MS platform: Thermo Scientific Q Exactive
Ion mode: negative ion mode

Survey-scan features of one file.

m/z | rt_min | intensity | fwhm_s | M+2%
181.966 | 3.32 | 5.8e4 | 36 | -
211.134 | 3.32 | 5.3e4 | 95 | -
117.929 | 3.32 | 4.8e4 | 55 | -
196.011 | 3.32 | 4.3e4 | 24 | -
78.919 | 3.32 | 3.9e4 | 69 | -
110.976 | 3.32 | 2.9e4 | 23 | -
140.035 | 3.33 | 1.6e5 | 23 | -
265.075 | 3.33 | 1.4e5 | 56 | -
96.046 | 3.33 | 1.1e5 | 21 | -
102.028 | 3.33 | 7.3e4 | 22 | -
297.243 | 3.33 | 7.0e4 | 109 | -
185.155 | 3.33 | 6.1e4 | 90 | -
241.217 | 3.33 | 5.3e4 | 102 | -
206.942 | 3.33 | 5.0e4 | 102 | -
115.921 | 3.33 | 3.4e4 | 26 | -
260.122 | 3.33 | 2.9e4 | 29 | -
131.035 | 3.34 | 2.8e5 | 69 | -
284.268 | 3.34 | 1.5e5 | 84 | -
226.075 | 3.34 | 9.6e4 | 24 | -
295.264 | 3.34 | 3.0e4 | 57 | -
227.129 | 3.34 | 3.0e4 | 66 | -
156.001 | 3.35 | 1.3e5 | 63 | -
163.076 | 3.35 | 3.7e4 | 20 | -
118.023 | 3.35 | 3.6e4 | 24 | -
375.202 | 3.35 | 3.3e4 | 22 | -
292.011 | 3.35 | 2.8e4 | 17 | -
252.073 | 3.35 | 2.8e4 | 9 | -
253.086 | 3.36 | 2.7e5 | 17 | -
199.170 | 3.36 | 2.4e5 | 88 | -
171.139 | 3.36 | 2.0e5 | 90 | -
82.030 | 3.36 | 1.3e5 | 68 | -
281.248 | 3.36 | 9.7e4 | 79 | -
227.202 | 3.36 | 9.2e4 | 77 | -
269.212 | 3.36 | 6.2e4 | 111 | -
402.359 | 3.36 | 5.1e4 | 44 | -
194.906 | 3.36 | 4.7e4 | 30 | -
229.992 | 3.36 | 4.7e4 | 17 | -
123.045 | 3.36 | 4.1e4 | 81 | -
226.012 | 3.36 | 4.0e4 | 24 | -
119.947 | 3.36 | 3.8e4 | 29 | -
254.034 | 3.36 | 3.7e4 | 23 | -
83.050 | 3.36 | 2.8e4 | 8 | -
156.998 | 3.37 | 9.6e4 | 56 | -
339.200 | 3.37 | 6.5e4 | 53 | -
170.080 | 3.37 | 3.4e4 | 26 | -
269.139 | 3.37 | 3.1e4 | 41 | -
166.984 | 3.37 | 2.8e4 | 57 | -
143.108 | 3.38 | 3.2e5 | 96 | -
299.202 | 3.38 | 7.4e4 | 45 | -
166.996 | 3.38 | 6.5e4 | 16 | -
205.160 | 3.38 | 6.1e4 | 51 | -
519.347 | 3.38 | 3.8e4 | 14 | -
236.096 | 3.38 | 3.7e4 | 50 | -
361.187 | 3.38 | 3.5e4 | 63 | -
176.984 | 3.38 | 3.3e4 | 36 | -
140.994 | 3.38 | 3.1e4 | 34 | -
430.390 | 3.39 | 8.8e4 | 57 | -
145.070 | 3.39 | 7.5e4 | 17 | -
177.092 | 3.39 | 4.9e4 | 103 | -
327.181 | 3.39 | 2.8e4 | 46 | -
94.030 | 3.40 | 8.9e4 | 32 | -
100.040 | 3.41 | 4.5e4 | 23 | -
101.061 | 3.42 | 2.1e5 | 78 | -
182.009 | 3.42 | 5.0e4 | 27 | -
257.240 | 3.42 | 2.7e4 | 7 | -
130.039 | 3.43 | 2.9e5 | 4 | -
112.052 | 3.43 | 3.3e4 | 52 | -
132.092 | 3.44 | 1.9e5 | 36 | -
156.005 | 3.44 | 5.9e4 | 54 | -
136.991 | 3.45 | 6.5e4 | 68 | -
165.092 | 3.45 | 3.2e4 | 19 | -
140.964 | 3.47 | 1.5e5 | 4 | -
123.964 | 3.47 | 9.9e4 | 13 | -
230.047 | 3.47 | 8.0e4 | 26 | -
193.108 | 3.47 | 3.0e4 | 56 | -
165.067 | 3.47 | 3.0e4 | 14 | -
326.188 | 3.48 | 6.7e4 | 53 | -
144.958 | 3.48 | 5.6e4 | 4 | -
298.156 | 3.48 | 3.7e4 | 41 | -
161.936 | 3.49 | 4.2e4 | 43 | -
225.062 | 3.49 | 2.8e4 | 67 | -
79.957 | 3.50 | 1.7e5 | 13 | -
149.061 | 3.50 | 4.9e4 | 176 | -
346.260 | 3.50 | 3.0e4 | 45 | -
83.050 | 3.50 | 2.8e4 | 4 | -
245.043 | 3.51 | 2.3e5 | 41 | -
114.936 | 3.53 | 1.3e5 | 20 | -
202.072 | 3.53 | 4.3e4 | 31 | -
106.041 | 3.54 | 1.2e5 | 33 | -
294.094 | 3.54 | 3.7e4 | 26 | -
241.156 | 3.54 | 3.4e4 | 107 | -
124.052 | 3.56 | 7.1e4 | 8 | -
80.917 | 3.56 | 4.3e4 | 87 | -
159.939 | 3.57 | 1.0e5 | 62 | -
277.084 | 3.57 | 3.1e4 | 26 | -
79.957 | 3.58 | 1.8e5 | 9 | -
124.984 | 3.58 | 2.8e4 | 27 | -
121.073 | 3.58 | 2.8e4 | 5 | -
162.042 | 3.58 | 2.7e4 | 10 | -
130.136 | 3.60 | 2.9e5 | 4 | -
83.001 | 3.61 | 5.1e4 | 8 | -
120.988 | 3.61 | 3.3e4 | 8 | -
164.058 | 3.63 | 9.9e4 | 17 | -
158.127 | 3.63 | 4.7e4 | 62 | -
141.070 | 3.65 | 1.7e5 | 13 | -
139.051 | 3.65 | 2.9e4 | 32 | -
114.936 | 3.66 | 1.2e5 | 5 | -
143.991 | 3.67 | 4.3e4 | 24 | -
83.050 | 3.67 | 2.8e4 | 5 | -
98.967 | 3.69 | 3.0e4 | 39 | -
246.981 | 3.71 | 3.2e4 | 30 | -
311.975 | 3.71 | 2.7e4 | 21 | -
181.135 | 3.72 | 6.8e4 | 109 | -
165.034 | 3.73 | 1.0e5 | 26 | -
269.964 | 3.73 | 3.5e4 | 11 | -
204.971 | 3.74 | 3.3e4 | 24 | -
123.963 | 3.77 | 2.5e5 | 2 | -
140.963 | 3.77 | 1.8e5 | 2 | -
83.001 | 3.77 | 5.7e4 | 22 | -
120.987 | 3.77 | 3.8e4 | 23 | -
129.092 | 3.78 | 1.6e5 | 90 | -
164.000 | 3.79 | 4.1e4 | 74 | -
310.997 | 3.81 | 5.3e4 | 32 | -
130.061 | 3.81 | 2.8e4 | 11 | -
273.000 | 3.82 | 8.1e4 | 22 | -
271.228 | 3.82 | 4.7e4 | 161 | -
348.087 | 3.82 | 4.3e4 | 18 | -
241.145 | 3.82 | 2.7e4 | 4 | -
187.003 | 3.83 | 4.0e4 | 15 | -
187.107 | 3.84 | 3.2e4 | 67 | -
114.936 | 3.85 | 1.2e5 | 9 | -
543.015 | 3.85 | 5.5e4 | 10 | -
646.048 | 3.85 | 3.0e4 | 8 | -
81.953 | 3.86 | 8.8e4 | 11 | -
521.033 | 3.86 | 5.9e4 | 9 | -
341.979 | 3.86 | 3.9e4 | 11 | -
150.023 | 3.87 | 2.0e5 | 10 | -
499.051 | 3.87 | 4.6e4 | 8 | -
286.978 | 3.87 | 3.1e4 | 20 | -
158.072 | 3.87 | 3.0e4 | 114 | -
106.981 | 3.88 | 1.2e5 | 15 | -
137.987 | 3.88 | 4.6e4 | 17 | -
419.957 | 3.88 | 3.3e4 | 9 | -
132.992 | 3.88 | 3.0e4 | 64 | -
125.004 | 3.89 | 1.5e5 | 15 | -
111.947 | 3.89 | 3.5e4 | 25 | -
163.040 | 3.90 | 7.9e4 | 37 | -
187.072 | 3.90 | 4.1e4 | 13 | -
208.025 | 3.90 | 4.0e4 | 43 | -
564.997 | 3.90 | 4.0e4 | 14 | -
151.061 | 3.90 | 3.7e4 | 97 | -
80.965 | 3.90 | 2.9e4 | 16 | -
183.992 | 3.90 | 2.7e4 | 57 | -
141.071 | 3.91 | 2.0e5 | 4 | -
418.001 | 3.91 | 1.0e5 | 19 | -
119.050 | 3.91 | 7.1e4 | 35 | -
102.056 | 3.91 | 6.6e4 | 23 | -
120.018 | 3.91 | 3.6e4 | 8 | -
182.972 | 3.91 | 2.8e4 | 10 | -
120.976 | 3.92 | 2.9e4 | 17 | -
180.088 | 3.92 | 2.9e4 | 10 | -
140.964 | 3.93 | 2.0e5 | 5 | -
83.001 | 3.93 | 5.3e4 | 7 | -
130.135 | 3.94 | 8.4e4 | 5 | -
122.025 | 3.94 | 7.7e4 | 68 | -
152.035 | 3.94 | 4.9e4 | 180 | -
164.035 | 3.95 | 2.4e5 | 43 | -
118.968 | 3.95 | 2.7e4 | 16 | -
118.005 | 3.97 | 3.4e4 | 134 | -
141.071 | 3.98 | 2.1e5 | 5 | -
353.007 | 3.98 | 4.0e4 | 39 | -
211.000 | 3.99 | 1.4e5 | 39 | -
327.063 | 3.99 | 4.7e4 | 30 | -
376.968 | 3.99 | 2.8e4 | 38 | -
140.963 | 4.00 | 2.1e5 | 5 | -
120.987 | 4.00 | 3.7e4 | 12 | -
120.035 | 4.01 | 1.1e5 | 144 | -
114.936 | 4.04 | 1.4e5 | 3 | -
123.963 | 4.05 | 2.5e5 | 4 | -
140.964 | 4.05 | 2.5e5 | 10 | -
183.005 | 4.07 | 3.1e5 | 42 | -
124.051 | 4.07 | 2.6e5 | 8 | -
141.070 | 4.07 | 2.3e5 | 4 | -
168.013 | 4.08 | 7.4e4 | 30 | -
250.145 | 4.08 | 3.9e4 | 128 | -
136.017 | 4.09 | 7.5e4 | 182 | -
130.040 | 4.09 | 4.4e4 | 6 | -
262.070 | 4.18 | 7.7e4 | 38 | -
116.112 | 4.18 | 7.6e4 | 8 | -
120.988 | 4.18 | 3.5e4 | 10 | -
121.073 | 4.18 | 3.4e4 | 8 | -
246.003 | 4.19 | 3.2e4 | 54 | -
142.925 | 4.23 | 3.4e4 | 60 | -
163.988 | 4.25 | 3.0e4 | 62 | -
207.990 | 4.26 | 3.5e4 | 28 | -
222.016 | 4.27 | 2.3e5 | 35 | -
253.031 | 4.27 | 8.8e4 | 32 | -
151.023 | 4.27 | 2.9e4 | 19 | -
83.050 | 4.27 | 2.8e4 | 7 | -
166.014 | 4.30 | 2.3e5 | 30 | -
148.906 | 4.30 | 1.3e5 | 16 | -
224.031 | 4.30 | 3.7e4 | 13 | -
120.987 | 4.31 | 3.4e4 | 6 | -
165.038 | 4.33 | 2.7e5 | 64 | -
226.019 | 4.33 | 6.3e4 | 18 | -
226.013 | 4.33 | 3.4e4 | 14 | -
141.070 | 4.34 | 2.7e5 | 13 | -
222.096 | 4.34 | 6.3e4 | 15 | -
426.198 | 4.34 | 4.8e4 | 20 | -
225.052 | 4.34 | 3.2e4 | 43 | -
203.056 | 4.34 | 3.0e4 | 26 | -
164.042 | 4.35 | 1.3e5 | 42 | -
167.071 | 4.35 | 5.6e4 | 178 | -
123.989 | 4.35 | 4.3e4 | 56 | -
442.193 | 4.35 | 3.2e4 | 5 | -
210.016 | 4.36 | 8.3e4 | 21 | -
103.025 | 4.36 | 7.9e4 | 35 | -
219.087 | 4.36 | 6.7e4 | 20 | -
261.134 | 4.36 | 4.5e4 | 21 | -
196.025 | 4.36 | 4.3e4 | 17 | -
236.096 | 4.36 | 4.2e4 | 13 | -
120.987 | 4.36 | 4.0e4 | 48 | -
193.025 | 4.36 | 4.0e4 | 21 | -
257.103 | 4.36 | 3.7e4 | 16 | -
287.150 | 4.36 | 3.6e4 | 20 | -
157.994 | 4.36 | 3.3e4 | 27 | -
156.060 | 4.36 | 3.1e4 | 62 | -
112.004 | 4.36 | 2.7e4 | 12 | -
138.020 | 4.37 | 3.3e5 | 178 | -
277.129 | 4.37 | 1.6e5 | 27 | -
315.145 | 4.37 | 6.2e4 | 12 | -
391.197 | 4.37 | 4.9e4 | 11 | -
161.885 | 4.37 | 4.9e4 | 12 | -
319.176 | 4.37 | 4.2e4 | 11 | -
163.015 | 4.37 | 3.8e4 | 40 | -
359.171 | 4.37 | 3.2e4 | 13 | -
180.041 | 4.37 | 3.2e4 | 12 | -
260.122 | 4.37 | 3.1e4 | 25 | -
113.989 | 4.37 | 3.1e4 | 6 | -
438.198 | 4.37 | 3.1e4 | 20 | -
140.035 | 4.37 | 2.7e4 | 14 | -
231.087 | 4.38 | 1.4e5 | 24 | -
109.041 | 4.38 | 1.4e5 | 179 | -
165.030 | 4.38 | 1.2e5 | 10 | -
161.082 | 4.38 | 1.1e5 | 37 | -
180.030 | 4.38 | 1.1e5 | 40 | -
331.176 | 4.38 | 6.4e4 | 14 | -
85.004 | 4.38 | 4.9e4 | 42 | -
168.030 | 4.38 | 4.7e4 | 31 | -
303.181 | 4.38 | 4.4e4 | 9 | -
83.050 | 4.38 | 4.3e4 | 3 | -
183.037 | 4.38 | 4.2e4 | 15 | -
393.213 | 4.38 | 4.1e4 | 11 | -
186.077 | 4.38 | 3.9e4 | 24 | -
327.181 | 4.38 | 3.8e4 | 9 | -
146.054 | 4.38 | 3.6e4 | 26 | -
91.030 | 4.38 | 3.4e4 | 104 | -
170.082 | 4.38 | 3.3e4 | 19 | -
191.108 | 4.38 | 3.3e4 | 28 | -
289.166 | 4.38 | 2.9e4 | 4 | -
301.129 | 4.38 | 2.9e4 | 11 | -
80.965 | 4.38 | 2.9e4 | 7 | -
287.114 | 4.38 | 2.9e4 | 6 | -
437.239 | 4.38 | 2.8e4 | 9 | -
176.083 | 4.38 | 2.7e4 | 8 | -
138.988 | 4.39 | 3.1e5 | 28 | -
124.984 | 4.39 | 2.9e5 | 16 | -
114.936 | 4.39 | 1.8e5 | 29 | -
177.077 | 4.39 | 1.7e5 | 24 | -
124.991 | 4.39 | 1.3e5 | 20 | -
459.327 | 4.39 | 1.1e5 | 13 | -
241.108 | 4.39 | 9.1e4 | 9 | -
147.066 | 4.39 | 7.2e4 | 35 | -
108.046 | 4.39 | 6.7e4 | 117 | -
198.954 | 4.39 | 6.3e4 | 13 | -
164.984 | 4.39 | 5.9e4 | 52 | -
201.049 | 4.39 | 5.8e4 | 9 | -
119.947 | 4.39 | 5.0e4 | 25 | -
151.051 | 4.39 | 4.7e4 | 14 | -
120.018 | 4.39 | 4.6e4 | 17 | -
405.213 | 4.39 | 4.0e4 | 12 | -
153.031 | 4.39 | 3.9e4 | 49 | -
387.202 | 4.39 | 3.6e4 | 12 | -
161.884 | 4.39 | 3.6e4 | 15 | -
185.093 | 4.39 | 3.5e4 | 10 | -
269.139 | 4.39 | 3.3e4 | 8 | -
176.984 | 4.39 | 3.2e4 | 52 | -
121.066 | 4.39 | 2.9e4 | 8 | -
315.181 | 4.39 | 2.9e4 | 40 | -
259.119 | 4.40 | 2.6e5 | 41 | -
243.124 | 4.40 | 1.0e5 | 141 | -
289.129 | 4.40 | 7.9e4 | 17 | -
275.150 | 4.40 | 7.5e4 | 14 | -
105.955 | 4.40 | 7.1e4 | 14 | -
137.991 | 4.40 | 6.6e4 | 29 | -
299.150 | 4.40 | 5.9e4 | 10 | -
212.031 | 4.40 | 4.9e4 | 11 | -
195.077 | 4.40 | 4.4e4 | 23 | -
345.156 | 4.40 | 3.9e4 | 14 | -
127.015 | 4.40 | 3.8e4 | 55 | -
109.066 | 4.40 | 3.6e4 | 6 | -
108.022 | 4.40 | 3.5e4 | 51 | -
140.987 | 4.40 | 3.4e4 | 15 | -
155.083 | 4.40 | 3.4e4 | 25 | -
151.076 | 4.40 | 3.3e4 | 11 | -
231.124 | 4.40 | 3.2e4 | 19 | -
224.166 | 4.40 | 3.2e4 | 10 | -
359.208 | 4.40 | 2.8e4 | 5 | -
198.075 | 4.41 | 3.0e5 | 27 | -
121.972 | 4.41 | 1.7e5 | 24 | -
190.036 | 4.41 | 1.5e5 | 10 | -
99.045 | 4.41 | 1.4e5 | 19 | -
317.160 | 4.41 | 1.2e5 | 12 | -
217.108 | 4.41 | 1.1e5 | 12 | -
233.103 | 4.41 | 1.1e5 | 23 | -
305.161 | 4.41 | 9.8e4 | 11 | -
363.203 | 4.41 | 9.6e4 | 9 | -
333.156 | 4.41 | 8.6e4 | 14 | -
133.992 | 4.41 | 6.6e4 | 11 | -
122.061 | 4.41 | 6.5e4 | 14 | -
83.001 | 4.41 | 6.5e4 | 8 | -
137.061 | 4.41 | 6.3e4 | 12 | -
335.171 | 4.41 | 6.1e4 | 15 | -
347.171 | 4.41 | 5.9e4 | 15 | -
180.033 | 4.41 | 5.9e4 | 13 | -
321.155 | 4.41 | 5.8e4 | 11 | -
275.114 | 4.41 | 5.7e4 | 20 | -
375.202 | 4.41 | 5.7e4 | 12 | -
153.056 | 4.41 | 5.0e4 | 33 | -
119.934 | 4.41 | 4.7e4 | 21 | -
329.161 | 4.41 | 4.6e4 | 12 | -
421.244 | 4.41 | 4.6e4 | 8 | -
368.156 | 4.41 | 4.5e4 | 15 | -
137.072 | 4.41 | 4.5e4 | 15 | -
319.140 | 4.41 | 4.3e4 | 12 | -
120.017 | 4.41 | 4.0e4 | 14 | -
357.192 | 4.41 | 4.0e4 | 12 | -
352.213 | 4.41 | 4.0e4 | 8 | -
109.030 | 4.41 | 3.8e4 | 23 | -
178.089 | 4.41 | 3.8e4 | 11 | -
156.075 | 4.41 | 3.6e4 | 13 | -
245.139 | 4.41 | 3.5e4 | 21 | -
263.150 | 4.41 | 3.5e4 | 7 | -
200.093 | 4.41 | 3.5e4 | 8 | -
84.009 | 4.41 | 3.4e4 | 138 | -
225.113 | 4.41 | 3.3e4 | 24 | -
254.107 | 4.41 | 3.1e4 | 6 | -
162.028 | 4.41 | 2.8e4 | 4 | -
401.218 | 4.41 | 2.8e4 | 5 | -
113.061 | 4.42 | 2.7e5 | 11 | -
143.991 | 4.42 | 2.7e5 | 11 | -
102.020 | 4.42 | 9.8e4 | 11 | -
95.025 | 4.42 | 9.5e4 | 136 | -
184.098 | 4.42 | 9.1e4 | 12 | -
163.024 | 4.42 | 8.3e4 | 9 | -
146.025 | 4.42 | 6.9e4 | 76 | -
301.166 | 4.42 | 6.5e4 | 23 | -
139.015 | 4.42 | 6.1e4 | 24 | -
97.030 | 4.42 | 5.9e4 | 182 | -
95.050 | 4.42 | 5.5e4 | 12 | -
271.119 | 4.42 | 5.1e4 | 12 | -
433.244 | 4.42 | 4.3e4 | 8 | -
139.051 | 4.42 | 4.3e4 | 17 | -
196.011 | 4.42 | 4.1e4 | 17 | -
101.981 | 4.42 | 4.1e4 | 35 | -
153.092 | 4.42 | 3.8e4 | 29 | -
351.166 | 4.42 | 3.8e4 | 11 | -
195.103 | 4.42 | 3.6e4 | 10 | -
280.078 | 4.42 | 3.4e4 | 17 | -
212.060 | 4.42 | 3.4e4 | 12 | -
283.155 | 4.42 | 3.3e4 | 13 | -
389.218 | 4.42 | 3.3e4 | 11 | -
235.119 | 4.42 | 3.0e4 | 23 | -
114.056 | 4.43 | 3.0e5 | 21 | -
127.040 | 4.43 | 1.5e5 | 179 | -
139.077 | 4.43 | 4.9e4 | 24 | -
156.067 | 4.43 | 3.7e4 | 21 | -
419.229 | 4.43 | 3.7e4 | 12 | -
139.040 | 4.43 | 3.7e4 | 30 | -
127.007 | 4.43 | 3.5e4 | 12 | -
152.919 | 4.43 | 3.4e4 | 6 | -
219.124 | 4.43 | 3.2e4 | 15 | -
221.155 | 4.43 | 3.0e4 | 12 | -
165.067 | 4.43 | 2.9e4 | 64 | -
415.234 | 4.43 | 2.7e4 | 6 | -
185.082 | 4.44 | 2.2e5 | 155 | -
97.066 | 4.44 | 2.1e5 | 18 | -
159.887 | 4.44 | 1.5e5 | 14 | -
123.057 | 4.44 | 1.3e5 | 143 | -
187.003 | 4.44 | 1.0e5 | 9 | -
273.134 | 4.44 | 9.0e4 | 31 | -
361.187 | 4.44 | 7.1e4 | 11 | -
281.108 | 4.44 | 6.6e4 | 14 | -
303.145 | 4.44 | 5.8e4 | 26 | -
83.001 | 4.44 | 5.6e4 | 12 | -
379.197 | 4.44 | 5.0e4 | 12 | -
403.234 | 4.44 | 3.9e4 | 11 | -
345.192 | 4.44 | 3.7e4 | 16 | -
333.192 | 4.44 | 3.5e4 | 8 | -
118.968 | 4.44 | 3.2e4 | 22 | -
